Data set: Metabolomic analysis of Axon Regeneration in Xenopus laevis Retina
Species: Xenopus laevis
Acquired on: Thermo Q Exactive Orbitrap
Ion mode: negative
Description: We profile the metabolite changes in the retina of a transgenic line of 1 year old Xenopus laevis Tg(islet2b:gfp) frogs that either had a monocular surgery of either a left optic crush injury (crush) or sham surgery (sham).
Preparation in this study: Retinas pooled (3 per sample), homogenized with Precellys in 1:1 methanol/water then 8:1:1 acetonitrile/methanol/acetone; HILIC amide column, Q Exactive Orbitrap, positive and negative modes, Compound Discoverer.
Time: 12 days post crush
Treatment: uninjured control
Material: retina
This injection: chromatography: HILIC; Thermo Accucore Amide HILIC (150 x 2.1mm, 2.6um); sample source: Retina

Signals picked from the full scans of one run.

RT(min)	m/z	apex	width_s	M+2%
3.71	189.9310	3.1e4	9	-
3.71	135.9700	2.9e4	9	-
3.71	178.8147	2.7e4	9	-
3.71	157.8703	2.7e4	8	-
3.71	158.9777	2.6e4	8	-
3.71	158.8459	2.2e4	5	-
3.71	248.9605	2.0e4	6	-
3.71	259.8163	1.9e4	9	-
3.71	94.9796	1.9e4	12	-
3.71	118.0134	1.8e4	6	-
3.71	159.8685	1.7e4	8	-
3.71	129.9748	1.4e4	6	-
3.71	206.0124	1.4e4	20	-
3.71	102.9556	1.4e4	4	-
3.71	307.9607	1.1e4	8	-
3.71	383.1573	1.1e4	7	-
3.71	264.1355	9.7e3	7	-
3.71	263.1150	9.5e3	6	-
3.71	89.0231	9.3e3	7	-
3.71	293.0894	9.3e3	8	-
3.71	316.9481	9.1e3	4	-
3.71	88.0027	8.9e3	8	-
3.71	270.0653	8.7e3	7	-
3.71	162.9020	8.3e3	22	-
3.71	293.1761	7.3e3	8	-
3.71	130.9556	7.2e3	7	-
3.71	325.1844	7.2e3	8	-
3.71	265.1480	6.6e3	7	-
3.71	268.0763	6.2e3	7	-
3.71	87.0075	5.9e3	6	-
3.71	129.0546	5.7e3	8	-
3.71	252.0141	5.4e3	6	-
3.71	267.9529	4.5e3	6	-
3.71	126.9212	4.4e3	7	-
3.71	75.0074	4.3e3	8	-
3.71	98.9056	4.3e3	6	-
3.71	118.9297	4.2e3	3	-
3.71	526.2938	4.0e3	9	-
3.71	172.9405	3.8e3	7	-
3.71	149.0098	3.6e3	20	-
3.73	172.0832	3.4e4	8	-
3.73	789.4395	3.8e3	13	-
3.74	172.0821	1.5e4	7	-
3.74	498.2629	9.3e3	10	-
3.74	500.2787	7.5e3	10	-
3.74	172.0807	7.1e3	14	-
3.83	105.0181	5.2e4	9	-
3.83	164.8353	4.9e4	7	-
3.83	107.9926	4.1e4	7	-
3.83	189.9309	2.6e4	6	-
3.83	129.9746	1.1e4	5	-
3.83	164.0038	7.3e3	6	-
3.83	146.9650	4.8e3	15	-
3.87	180.9724	4.1e4	7	-
3.87	248.9604	2.5e4	6	-
3.87	316.9479	1.5e4	5	-
3.87	102.9556	9.6e3	6	-
3.87	267.9530	8.6e3	6	-
3.87	384.9356	7.3e3	6	-
3.87	264.9345	5.6e3	5	-
3.87	129.0182	5.3e3	7	-
3.87	878.4981	4.9e3	19	-
3.87	127.0002	4.2e3	9	-
3.92	231.9314	3.0e4	14	-
3.92	245.9472	1.1e4	13	-
3.92	164.0039	9.3e3	13	-
3.92	303.0503	4.1e3	14	-
3.94	162.9815	5.0e4	10	-
3.94	566.3465	1.4e4	20	-
3.94	586.3152	3.9e3	24	-
3.95	187.8603	1.6e4	6	-
3.97	148.0064	6.6e4	23	-
3.97	190.9278	5.3e4	15	-
3.97	107.9926	3.5e4	7	-
3.97	189.9309	2.8e4	6	-
3.97	193.8149	2.7e4	7	-
3.97	180.8989	1.6e4	13	-
3.97	360.2394	7.6e3	17	-
3.97	538.3154	7.2e3	19	-
3.97	309.1015	4.9e3	24	-
3.97	230.0071	3.9e3	22	-
3.99	135.9699	3.3e4	8	-
3.99	612.3311	2.7e4	26	-
3.99	89.0231	8.9e3	10	-
3.99	182.0219	8.7e3	34	-
3.99	540.3309	7.3e3	24	-
3.99	267.0736	7.1e3	17	-
3.99	75.0074	5.3e3	6	-
3.99	132.8699	5.0e3	12	-
4.02	128.9585	2.5e4	4	-
4.04	218.0875	4.7e3	14	-
4.09	190.9278	6.6e4	6	-
4.09	172.0832	5.2e4	18	-
4.09	172.0839	3.5e4	18	-
4.09	144.9908	3.1e4	20	-
4.09	68.9944	3.0e4	27	-
4.09	156.0558	3.0e4	10	-
4.09	128.9585	2.9e4	3	-
4.09	248.9604	2.9e4	4	-
4.09	201.1221	1.9e4	10	-
4.09	316.9479	1.8e4	4	-
4.09	146.9376	1.5e4	4	-
4.09	129.9747	1.2e4	4	-
4.09	135.0748	9.2e3	19	-
4.09	384.9354	8.6e3	5	-
4.09	264.1355	7.0e3	26	-
4.09	220.0999	5.8e3	16	-
4.09	164.1014	4.7e3	3	-
4.09	192.0507	4.7e3	22	-
4.09	197.8004	4.4e3	8	-
4.09	124.9539	4.1e3	5	-
4.09	127.0001	4.1e3	9	-
4.09	162.8345	4.0e3	7	-
4.09	178.0170	4.0e3	7	-
4.09	174.8640	3.9e3	14	-
4.13	160.8371	3.7e3	10	-
4.15	80.9729	1.1e4	7	-
4.15	138.0186	5.7e3	16	-
4.16	196.8107	7.1e4	4	-
4.16	138.8591	7.0e4	6	-
4.16	189.9309	5.9e4	5	-
4.16	105.0181	5.2e4	5	-
4.16	170.8700	4.8e4	5	-
4.16	166.8323	4.3e4	6	-
4.16	186.0013	4.2e4	10	-
4.16	163.8385	4.0e4	3	-
4.16	135.9699	3.6e4	5	-
4.16	157.8715	3.6e4	23	-
4.16	391.1891	3.4e4	9	-
4.16	260.1405	3.4e4	9	-
4.16	180.9723	3.2e4	5	-
4.16	232.1089	3.1e4	9	-
4.16	386.0747	3.0e4	5	-
4.16	172.8670	2.9e4	5	-
4.16	150.0411	2.8e4	9	-
4.16	246.1247	2.7e4	20	-
4.16	197.8010	2.6e4	28	-
4.16	102.9556	2.4e4	3	-
4.16	206.0123	2.3e4	10	-
4.16	155.9696	2.2e4	5	-
4.16	345.1834	2.0e4	12	-
4.16	305.9632	1.9e4	5	-
4.16	298.0964	1.8e4	10	-
4.16	195.8053	1.8e4	4	-
4.16	148.9488	1.7e4	6	-
4.16	307.9608	1.6e4	5	-
4.16	139.0009	1.6e4	5	-
4.16	328.1280	1.6e4	10	-
4.16	191.8544	1.5e4	4	-
4.16	219.0904	1.3e4	5	-
4.16	314.1124	1.3e4	4	-
4.16	118.0134	1.3e4	5	-
4.16	173.0936	1.2e4	12	-
4.16	145.9407	1.2e4	4	-
4.16	249.9418	1.1e4	25	-
4.16	185.8650	1.1e4	4	-
4.16	196.0471	1.1e4	9	-
4.16	231.0707	1.1e4	5	-
4.16	293.1760	1.0e4	5	-
4.16	204.9435	1.0e4	5	-
4.16	293.0894	9.7e3	5	-
4.16	270.0653	9.6e3	5	-
4.16	284.0809	9.4e3	21	-
4.16	118.0035	9.3e3	6	-
4.16	239.7601	9.3e3	6	-
4.16	129.0546	8.9e3	5	-
4.16	213.8023	8.1e3	4	-
4.16	126.8799	8.1e3	9	-
4.16	92.9268	8.0e3	5	-
4.16	211.8053	7.6e3	3	-
4.16	88.0027	7.5e3	6	-
4.16	192.9283	7.5e3	5	-
4.16	164.8990	7.2e3	5	-
4.16	87.0075	7.1e3	7	-
4.16	130.9556	7.0e3	7	-
4.16	224.8032	7.0e3	5	-
4.16	215.7994	6.9e3	4	-
4.16	157.9667	6.8e3	9	-
4.16	203.9466	6.4e3	16	-
4.16	318.0871	6.3e3	5	-
4.16	287.1515	6.3e3	22	-
4.16	119.9927	5.9e3	5	-
4.16	300.0312	5.5e3	9	-
4.16	194.9237	5.5e3	10	-
4.16	260.1041	5.4e3	14	-
4.16	138.0045	5.1e3	9	-
4.16	368.0840	5.1e3	7	-
4.16	146.9074	5.0e3	4	-
4.16	140.9850	4.9e3	10	-
4.16	224.8265	4.8e3	10	-
4.16	188.9325	4.7e3	5	-
4.16	226.9961	4.7e3	4	-
4.16	236.0804	4.7e3	8	-
4.16	433.2359	4.7e3	5	-
4.16	175.9679	4.6e3	9	-
4.16	197.7773	4.4e3	9	-
4.16	226.9657	4.1e3	20	-
4.16	84.9571	3.6e3	4	-
4.16	112.9880	3.6e3	10	-
4.18	107.9926	3.2e4	7	-
4.18	241.7577	9.4e3	6	-
4.18	179.8410	8.4e3	5	-
4.18	352.0728	6.8e3	17	-
4.18	243.7550	6.6e3	6	-
4.18	287.0780	4.5e3	21	-
4.20	158.8458	7.0e4	3	-
4.20	162.9815	6.4e4	47	-
4.20	190.9278	4.9e4	3	-
4.20	144.9908	3.7e4	20	-
4.20	126.9348	2.1e4	28	-
4.20	256.8218	1.5e4	6	-
4.20	258.8190	1.4e4	6	-
4.20	172.0932	1.3e4	9	-
4.20	91.0048	1.1e4	5	-
4.20	297.8691	1.1e4	5	-
4.20	91.0105	9.8e3	6	-
4.20	172.1086	9.1e3	10	-
4.20	90.9938	9.0e3	8	-
4.20	172.0798	8.8e3	8	-
4.20	132.8691	7.8e3	12	-
4.20	219.8445	6.9e3	7	-
4.20	172.0955	6.5e3	9	-
4.20	309.9584	5.4e3	17	-
4.20	117.0195	5.1e3	8	-
4.20	129.0182	4.4e3	10	-
4.20	131.0349	4.3e3	17	-
4.20	222.8111	3.7e3	8	-
4.20	126.9038	3.7e3	14	-
4.27	140.9171	2.0e4	6	-
4.27	150.9460	1.2e4	9	-
4.27	107.9846	1.1e4	5	-
4.27	172.9934	7.6e3	5	-
4.29	219.8549	5.5e4	6	-
4.29	602.3023	8.5e3	24	-
4.29	166.0171	7.9e3	14	-
4.29	165.8430	6.3e3	12	-
4.29	469.7126	3.8e3	8	-
4.29	131.9898	3.8e3	14	-
4.30	155.8732	4.8e4	14	-
4.30	173.0843	4.1e4	9	-
4.30	157.8716	2.3e4	12	-
4.30	156.0558	1.8e4	9	-
4.30	197.7983	1.1e4	8	-
4.30	208.0691	7.8e3	10	-
4.30	208.0586	7.2e3	8	-
4.30	789.4310	7.2e3	20	-
4.30	199.7936	5.6e3	19	-
4.30	556.3178	5.5e3	5	-
4.30	87.7202	4.5e3	6	-
4.32	195.8052	5.0e4	19	-
4.32	199.7990	2.6e4	8	-
4.32	172.0903	1.7e4	6	-
4.32	307.9608	1.0e4	13	-
4.32	109.9816	6.4e3	7	-
4.32	164.0040	6.0e3	9	-
4.32	87.7134	5.7e3	16	-
4.32	229.8839	3.8e3	7	-
4.34	148.9488	2.8e4	9	-
4.34	163.8461	2.7e4	15	-
4.34	138.9200	2.4e4	8	-
4.34	211.8304	2.1e4	12	-
4.34	92.9268	1.9e4	5	-
4.34	128.9585	1.9e4	12	-
4.34	162.8416	1.7e4	4	-
4.34	102.9555	1.6e4	3	-
4.34	164.8385	1.5e4	9	-
4.34	94.9238	1.5e4	5	-
4.34	137.0081	1.4e4	8	-
4.34	116.0028	1.2e4	7	-
4.34	70.9448	1.0e4	6	-
4.34	186.0182	8.9e3	9	-
4.34	104.9527	8.2e3	5	-
4.34	170.9435	8.2e3	5	-
4.34	238.9316	7.3e3	5	-
4.34	128.8911	7.1e3	6	-
4.34	117.9998	7.0e3	10	-
4.34	129.9934	6.9e3	9	-
4.34	188.0152	5.7e3	14	-
4.34	72.9418	5.4e3	7	-
4.34	467.7155	5.0e3	10	-
4.34	144.0343	4.8e3	8	-
4.34	415.6471	4.6e3	8	-
4.34	87.7177	4.4e3	13	-
4.36	166.8324	5.5e4	16	-
4.36	253.8267	2.0e4	15	-
4.36	256.8219	1.4e4	12	108
4.36	91.0047	9.4e3	6	-
4.36	260.8159	6.9e3	12	-
4.36	96.9589	6.2e3	4	-
4.36	90.9939	5.1e3	6	-
4.36	84.0078	4.0e3	15	-
4.37	138.8591	3.9e4	16	-
4.37	197.7993	2.0e4	13	-
4.37	195.8029	1.8e4	8	-
4.37	162.8353	1.8e4	5	-
4.37	238.0929	1.3e4	36	-
4.37	569.2717	1.2e4	20	-
4.37	299.8661	1.0e4	23	-
4.37	195.8386	8.5e3	9	-
4.37	195.7864	5.9e3	10	-
4.37	160.8354	3.8e3	10	-
4.37	293.1145	3.8e3	13	-
4.39	197.8024	5.4e4	17	-
4.39	195.7730	3.9e3	13	-
4.41	156.0557	1.3e4	4	-
4.41	174.0876	6.4e3	16	-
4.41	117.0195	4.4e3	12	-
4.41	170.8324	3.9e3	12	-
4.43	197.7328	9.1e3	4	-
4.43	127.8689	7.2e3	16	-
4.43	195.7363	6.9e3	18	-
4.43	87.7138	5.0e3	21	-
4.43	172.0271	4.7e3	14	-
4.43	199.7286	4.4e3	15	-
4.43	195.7948	4.0e3	34	-
4.46	174.0450	7.7e4	4	-
4.46	195.8151	7.7e4	12	-
4.46	197.8111	7.1e4	7	-
4.46	177.8441	5.8e4	4	-
4.46	176.0420	5.3e4	4	-
4.46	223.8491	5.1e4	4	-
4.46	199.7994	5.1e4	7	-
4.46	180.9723	5.0e4	4	-
4.46	161.8490	4.4e4	14	-
4.46	179.8412	4.1e4	15	-
4.46	568.2683	4.0e4	22	-
4.46	158.9776	3.6e4	3	-
4.46	248.9604	3.2e4	5	-
4.46	102.9556	2.6e4	6	-
4.46	172.8670	2.5e4	4	-
4.46	162.8415	2.3e4	9	-
4.46	157.8621	2.3e4	4	-
4.46	105.0181	2.2e4	6	-
4.46	137.0081	2.1e4	4	-
4.46	197.7796	2.0e4	4	-
4.46	165.8356	1.9e4	15	-
4.46	164.8385	1.7e4	4	-
4.46	164.9265	1.5e4	6	-
4.46	195.7825	1.5e4	9	-
4.46	165.8431	1.5e4	13	-
4.46	217.8651	1.5e4	15	-
4.46	220.8139	1.4e4	15	-
4.46	159.8592	1.4e4	20	-
4.46	125.8719	1.3e4	9	-
4.46	181.8367	1.3e4	6	-
4.46	197.8172	1.3e4	28	-
4.46	197.8336	1.2e4	5	-
4.46	265.8510	1.1e4	13	-
4.46	208.0585	1.1e4	15	-
4.46	126.8799	1.1e4	6	-
4.46	201.7962	1.0e4	9	-
4.46	164.8324	9.7e3	14	-
4.46	186.0709	9.0e3	9	-
4.46	116.0027	8.5e3	6	-
4.46	199.7765	8.3e3	8	-
4.46	199.8349	7.2e3	15	-
4.46	206.8425	7.0e3	19	-
4.46	223.0834	6.8e3	7	-
4.46	318.0871	6.6e3	26	-
4.46	122.8930	5.5e3	10	-
4.46	298.9431	5.5e3	13	-
4.46	207.8432	3.9e3	15	-
4.46	125.8830	3.6e3	7	-
4.46	182.8993	3.6e3	12	-
4.48	126.9792	5.3e3	14	-
4.48	87.7172	5.1e3	23	-
4.48	87.7156	4.7e3	8	-
4.51	166.8332	1.6e4	6	-
4.53	163.8385	5.2e4	6	-
4.53	223.8492	5.1e4	6	-
4.53	176.0421	3.4e4	6	-
4.53	161.8490	3.0e4	6	-
4.53	180.9724	2.8e4	5	-
4.53	163.8461	2.6e4	6	-
4.53	211.8304	2.2e4	5	-
4.53	137.0081	2.1e4	5	-
4.53	102.9556	2.1e4	7	-
4.53	92.9268	2.1e4	6	-
4.53	215.8681	1.9e4	7	-
4.53	128.9585	1.8e4	7	-
4.53	218.8168	1.4e4	5	-
4.53	181.8383	1.3e4	13	-
4.53	181.8992	9.7e3	5	-
4.53	94.9893	6.6e3	9	-
4.53	505.7145	4.9e3	10	-
4.53	245.9472	4.5e3	18	-
4.53	140.9851	4.1e3	18	-
4.55	236.0958	6.4e4	9	-
4.55	499.7233	6.2e4	23	-
4.55	173.0843	6.1e4	5	-
4.55	250.1116	5.9e4	22	40
4.55	222.0800	5.4e4	18	-
4.55	125.8992	4.5e4	6	-
4.55	501.7203	3.9e4	23	-
4.55	203.8439	3.7e4	7	-
4.55	194.1029	3.1e4	6	-
4.55	160.8384	2.7e4	7	-
4.55	209.0613	2.7e4	6	-
4.55	495.7294	2.5e4	23	-
4.55	107.9926	2.4e4	7	-
